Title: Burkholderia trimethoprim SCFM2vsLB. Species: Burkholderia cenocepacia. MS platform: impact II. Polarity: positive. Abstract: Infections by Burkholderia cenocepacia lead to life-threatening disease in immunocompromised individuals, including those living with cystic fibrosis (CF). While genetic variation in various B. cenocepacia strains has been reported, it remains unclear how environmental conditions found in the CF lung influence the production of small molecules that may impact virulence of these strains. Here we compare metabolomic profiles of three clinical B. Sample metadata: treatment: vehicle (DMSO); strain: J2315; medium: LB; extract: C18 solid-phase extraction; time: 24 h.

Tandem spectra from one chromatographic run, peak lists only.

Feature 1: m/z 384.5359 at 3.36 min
dominant (50-100%): 70.065,110.071 | intermediate (15-50%): 84.044,155.093,217.118,249.098,266.125,363.178 | minor (0-15%): 129.102,183.151,207.124,259.135,296.160

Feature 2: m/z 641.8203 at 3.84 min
dominant (50-100%): 314.171,641.821 | intermediate (15-50%): 217.119,269.106 | minor (0-15%): 70.065,126.056,183.149,235.119,363.178

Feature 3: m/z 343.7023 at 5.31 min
dominant (50-100%): 70.065,229.155 | intermediate (15-50%): 112.087,169.109,214.130 | minor (0-15%): 71.068,115.087,120.081,127.087,142.097,155.082,186.135,197.103,217.134,230.158,278.156,311.182

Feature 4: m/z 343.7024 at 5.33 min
dominant (50-100%): 70.065,229.155 | intermediate (15-50%): 112.087,169.109,214.130 | minor (0-15%): 71.069,115.087,120.081,127.087,140.082,142.097,155.082,157.109,186.135,197.103,217.134,230.158,278.156,311.182

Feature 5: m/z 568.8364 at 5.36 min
dominant (50-100%): 230.114 | intermediate (15-50%): 70.065,226.119,568.837 | minor (0-15%): 72.081,86.097,115.087,129.102,133.061,198.124,213.087,228.171,231.117,243.136,329.182,339.203,468.245

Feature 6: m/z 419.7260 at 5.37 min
dominant (50-100%): 230.114 | intermediate (15-50%): 70.065,155.082,217.134,365.218 | minor (0-15%): 86.096,120.081,127.087,133.061,183.149,213.088,240.170,245.129,252.135,337.224,399.202

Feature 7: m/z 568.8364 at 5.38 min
dominant (50-100%): 230.114 | intermediate (15-50%): 70.065,226.119,568.837 | minor (0-15%): 72.081,86.097,129.103,133.061,198.124,213.087,228.171,231.117,243.135,329.182,339.203,468.245

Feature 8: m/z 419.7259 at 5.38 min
dominant (50-100%): 230.114 | intermediate (15-50%): 70.065,155.082,217.134 | minor (0-15%): 86.097,120.081,127.087,133.061,183.149,213.087,240.171,245.129,252.135,337.224,365.218,399.203

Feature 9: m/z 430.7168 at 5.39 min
dominant (50-100%): 70.065,217.134,430.717 | intermediate (15-50%): 120.081,245.129,359.205 | minor (0-15%): 155.082,422.205

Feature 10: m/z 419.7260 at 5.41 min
dominant (50-100%): 230.114 | intermediate (15-50%): 70.065,155.082,217.134 | minor (0-15%): 120.081,127.087,133.061,183.150,213.087,231.117,240.171,245.129,252.134,337.224,365.219,399.203

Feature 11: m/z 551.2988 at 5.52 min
dominant (50-100%): 200.140,228.135,326.208,551.299 | intermediate (15-50%): 70.065,155.119,183.113,215.139,437.736

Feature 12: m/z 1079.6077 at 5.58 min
dominant (50-100%): 1079.609 | intermediate (15-50%): 852.482 | minor (0-15%): 228.133,308.197,325.187,409.246,638.351,865.477

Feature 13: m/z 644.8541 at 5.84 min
dominant (50-100%): 229.155,344.182,530.297 | intermediate (15-50%): 70.065,155.082,217.134,227.103 | minor (0-15%): 127.087,171.113,199.108,245.128,268.166,284.140,302.151,326.171,376.223,399.204,491.250,588.303

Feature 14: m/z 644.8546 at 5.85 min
dominant (50-100%): 229.155,344.182,530.298 | intermediate (15-50%): 70.065,155.082,227.103 | minor (0-15%): 127.087,217.134,230.158,247.129,268.166,302.150,326.172,376.225,399.204,491.249,588.304

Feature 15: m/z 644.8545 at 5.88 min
dominant (50-100%): 229.155,344.182,530.297 | intermediate (15-50%): 70.065,155.082,227.104 | minor (0-15%): 268.166,302.151,376.225,428.215,588.302

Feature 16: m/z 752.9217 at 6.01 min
dominant (50-100%): 215.140 | intermediate (15-50%): 226.119,316.187,340.162,453.245,653.361 | minor (0-15%): 70.065,101.071,173.129,230.115,308.197,357.189,409.246,425.252,540.279,620.338,635.352,638.349

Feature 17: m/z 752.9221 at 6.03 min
dominant (50-100%): 215.140 | intermediate (15-50%): 226.119,340.162,453.247,653.361 | minor (0-15%): 70.065,101.071,173.129,201.124,211.146,230.114,308.198,316.187,324.180,331.161,357.188,391.234,409.245,425.251,522.269,537.301,540.280,545.294,620.342,635.351,638.351,744.413

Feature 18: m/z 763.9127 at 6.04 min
dominant (50-100%): 763.912 | intermediate (15-50%): 215.139 | minor (0-15%): 70.065,173.129,226.119,230.114,340.161,453.246,663.854

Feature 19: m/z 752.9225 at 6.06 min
dominant (50-100%): 215.140,653.363 | intermediate (15-50%): 226.119,340.163,453.246,752.923 | minor (0-15%): 70.065,101.071,173.130,199.109,230.114,308.198,316.187,324.180,357.189,391.234,409.246,425.251,522.269,537.304,540.279,545.294,620.341,635.353,638.352,744.415

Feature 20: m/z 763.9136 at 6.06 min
dominant (50-100%): 763.913 | intermediate (15-50%): 215.140,340.162 | minor (0-15%): 70.065,173.128,198.124,226.119,230.114,453.248,663.855

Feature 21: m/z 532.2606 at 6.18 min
dominant (50-100%): 532.260 | intermediate (15-50%): 229.156 | minor (0-15%): 72.081,332.181

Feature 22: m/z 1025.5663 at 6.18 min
dominant (50-100%): 1025.565 | intermediate (15-50%): 455.265,583.323,827.429 | minor (0-15%): 70.065,120.081,148.061,171.149,195.114,199.145,209.092,217.134,245.114,296.197,314.187,342.181,355.161,359.209,373.172,389.219,425.219,427.271,453.212,458.276,472.292,486.271,555.330,566.300,653.404,682.391,730.377,753.466,781.460,810.403

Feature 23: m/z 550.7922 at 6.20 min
dominant (50-100%): 230.114 | intermediate (15-50%): 70.065,136.076 | minor (0-15%): 86.097,116.071,155.082,183.150,213.087,217.134,235.145,240.171,245.129,252.135,263.139,337.224,365.219,399.203,419.727,497.273,507.260,550.792

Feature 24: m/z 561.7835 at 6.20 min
dominant (50-100%): 136.076,235.145,263.139,430.717,561.782 | intermediate (15-50%): 70.065,217.134 | minor (0-15%): 199.144,346.162,464.743

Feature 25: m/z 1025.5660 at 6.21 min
dominant (50-100%): 1025.566 | intermediate (15-50%): 342.182,455.266,583.325,827.429 | minor (0-15%): 70.065,120.081,148.061,171.150,195.114,199.145,209.093,217.135,245.114,296.197,314.188,355.161,359.210,373.172,427.271,453.214,472.292,486.270,555.332,566.298,653.403,682.393,730.378,753.465,781.462,810.405

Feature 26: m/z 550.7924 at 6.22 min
dominant (50-100%): 230.114 | intermediate (15-50%): 70.065,136.076,337.224 | minor (0-15%): 72.081,116.072,133.061,155.082,183.150,213.088,217.134,231.117,235.145,240.171,245.129,252.135,263.139,360.193,365.219,399.203,419.727,507.260,550.792

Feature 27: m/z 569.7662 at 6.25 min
dominant (50-100%): 569.765 | intermediate (15-50%): 441.216,525.262 | minor (0-15%): 70.066,136.076,226.121,230.114

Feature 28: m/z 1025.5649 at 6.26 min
dominant (50-100%): 1025.567 | intermediate (15-50%): 583.325,827.429 | minor (0-15%): 70.066,148.061,195.112,199.144,209.093,245.115,342.181,355.162,373.172,427.270,455.266,486.272,555.331,653.404,682.394,781.461

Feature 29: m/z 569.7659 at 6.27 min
dominant (50-100%): 569.765 | intermediate (15-50%): 136.076,230.114,441.215,525.259 | minor (0-15%): 70.065,235.145,394.195

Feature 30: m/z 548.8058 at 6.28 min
dominant (50-100%): 230.114 | intermediate (15-50%): 70.065,136.076,337.224 | minor (0-15%): 72.081,155.082,183.149,213.088,217.134,231.117,235.145,240.171,245.129,252.135,263.139,360.192,365.219,399.203,419.726,497.273,507.260

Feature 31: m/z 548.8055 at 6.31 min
dominant (50-100%): 230.114 | intermediate (15-50%): 70.065,136.076,337.224 | minor (0-15%): 72.081,155.082,183.150,213.087,217.134,231.117,235.144,245.129,252.135,263.140,360.192,365.218,399.203,419.726,507.260

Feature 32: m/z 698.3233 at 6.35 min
dominant (50-100%): 698.323 | intermediate (15-50%): 217.082,229.155 | minor (0-15%): 70.065,171.077,189.087,440.251

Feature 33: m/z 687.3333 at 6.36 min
dominant (50-100%): 229.155 | intermediate (15-50%): 70.065,212.103,217.082,440.251,687.332 | minor (0-15%): 86.097,120.081,167.082,189.088,288.120,309.146,314.150,343.198,534.219,619.271,678.825

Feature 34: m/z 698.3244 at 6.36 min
dominant (50-100%): 698.323 | intermediate (15-50%): 70.065,217.082,229.155 | minor (0-15%): 171.076,189.087,288.119

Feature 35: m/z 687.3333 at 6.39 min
dominant (50-100%): 229.155,687.331 | intermediate (15-50%): 70.065,217.082,440.250 | minor (0-15%): 86.096,167.082,183.149,185.093,309.145,314.152,343.198,534.219,619.270,678.821

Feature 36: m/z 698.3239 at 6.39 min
dominant (50-100%): 698.322 | intermediate (15-50%): 229.155 | minor (0-15%): 70.066,171.077,189.088,288.120

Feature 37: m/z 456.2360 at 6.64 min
dominant (50-100%): 136.076,235.144 | intermediate (15-50%): 72.081,263.139,456.235 | minor (0-15%): 229.156,325.170,405.210,439.197

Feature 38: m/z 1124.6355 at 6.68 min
dominant (50-100%): 1124.633 | intermediate (15-50%): 583.323,781.459,926.496 | minor (0-15%): 70.065,120.081,199.144,229.119,247.129,296.197,314.187,342.181,344.182,359.208,393.250,427.271,454.229,455.265,456.268,472.240,486.271,540.317,555.330,566.296,653.401,682.391,753.465,809.418,827.429,829.444,909.475

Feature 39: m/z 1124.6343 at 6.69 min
dominant (50-100%): 1124.634 | intermediate (15-50%): 583.323,781.460,926.497 | minor (0-15%): 70.066,199.144,229.117,247.130,296.197,314.186,342.181,344.181,359.208,393.250,427.270,454.229,455.264,472.240,486.273,540.319,555.330,566.298,653.402,682.392,753.464,809.420,827.431,829.442,909.472

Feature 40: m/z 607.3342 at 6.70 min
dominant (50-100%): 230.114 | intermediate (15-50%): 70.066,607.333 | minor (0-15%): 136.077,185.165,213.160,245.130,337.225,365.220,464.216,594.324
